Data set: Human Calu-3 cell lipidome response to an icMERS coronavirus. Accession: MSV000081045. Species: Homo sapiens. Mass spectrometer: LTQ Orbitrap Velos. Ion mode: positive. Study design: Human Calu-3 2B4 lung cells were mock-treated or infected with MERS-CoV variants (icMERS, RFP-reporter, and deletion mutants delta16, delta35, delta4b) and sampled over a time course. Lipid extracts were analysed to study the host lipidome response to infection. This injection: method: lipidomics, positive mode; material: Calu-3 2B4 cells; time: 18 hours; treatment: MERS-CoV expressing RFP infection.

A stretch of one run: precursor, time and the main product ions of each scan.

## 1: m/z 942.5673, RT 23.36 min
* 637.3017(32%)
* 581.2400(100%)
* 525.1772(21%)
* 393.0844(6%)

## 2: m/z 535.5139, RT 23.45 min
* 519.2089(5%)
* 518.4200(5%)
* 517.4191(9%)
* 475.3659(5%)
* 280.2221(100%)
* 268.2301(14%)
* 263.2567(9%)
* 256.2193(15%)
* 245.1985(3%)

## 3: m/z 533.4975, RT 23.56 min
* 485.1938(15%)
* 474.8751(22%)
* 369.3797(17%)
* 343.7058(18%)
* 278.2451(100%)
* 253.2681(16%)
* 211.8527(16%)
* 196.1525(16%)
* 194.1143(32%)
* 187.1105(16%)
* 176.9370(18%)

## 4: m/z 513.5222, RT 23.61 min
* 507.8571(4%)
* 504.5212(4%)
* 453.0725(4%)
* 434.0763(4%)
* 258.2690(48%)
* 257.2657(100%)
* 256.2623(64%)
* 190.0102(4%)
* 155.8715(4%)

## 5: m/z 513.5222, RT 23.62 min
* 495.5125(3%)
* 258.1985(55%)
* 257.2080(100%)
* 256.2203(53%)

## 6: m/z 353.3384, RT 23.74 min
* 353.3353(52%)
* 233.2255(13%)
* 193.1943(24%)
* 191.1788(50%)
* 179.1787(14%)
* 177.1630(14%)
* 165.1632(25%)
* 163.1476(12%)
* 151.1476(80%)
* 149.1320(33%)
* 137.1320(57%)
* 127.1112(22%)
* 125.1319(22%)
* 123.1163(83%)
* 111.1162(60%)
* 109.1006(100%)
* 97.1005(51%)
* 95.0849(38%)

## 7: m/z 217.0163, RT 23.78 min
* 199.1458(66%)
* 189.2016(12%)
* 176.0996(18%)
* 175.1181(33%)
* 173.0522(66%)
* 171.1845(4%)
* 161.1493(11%)
* 157.0715(100%)
* 155.9535(4%)
* 155.0904(64%)
* 147.1425(18%)
* 133.0019(16%)
* 129.0774(4%)
* 119.1339(12%)
* 114.9919(13%)
* 111.0577(7%)
* 95.1056(11%)
* 89.0528(6%)

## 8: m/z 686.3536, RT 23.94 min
* 669.5699(100%)
* 668.6752(13%)
* 546.4897(3%)
* 459.3432(4%)
* 431.2636(4%)

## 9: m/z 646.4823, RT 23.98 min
* 631.5325(26%)
* 599.5666(22%)
* 574.4798(4%)
* 541.5273(14%)
* 534.4215(100%)
* 518.4746(16%)
* 517.4423(4%)
* 492.3840(10%)
* 475.4405(12%)
* 432.3972(3%)

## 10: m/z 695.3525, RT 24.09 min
* 678.6165(27%)
* 677.7052(100%)
* 676.7473(37%)
* 661.5327(17%)
* 660.7957(31%)
* 651.3264(20%)
* 639.4078(17%)
* 637.5203(46%)
* 635.6398(40%)
* 613.4183(20%)
* 611.2607(26%)
* 610.2864(56%)
* 607.6955(16%)
* 605.5042(36%)
* 596.6679(34%)
* 576.0597(16%)
* 476.8869(16%)
* 440.3160(24%)

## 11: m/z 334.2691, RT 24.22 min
* 316.2990(11%)
* 304.2597(100%)
* 222.1840(3%)
* 95.0843(3%)

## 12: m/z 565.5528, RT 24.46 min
* 284.2461(51%)
* 283.2652(100%)
* 282.2603(53%)
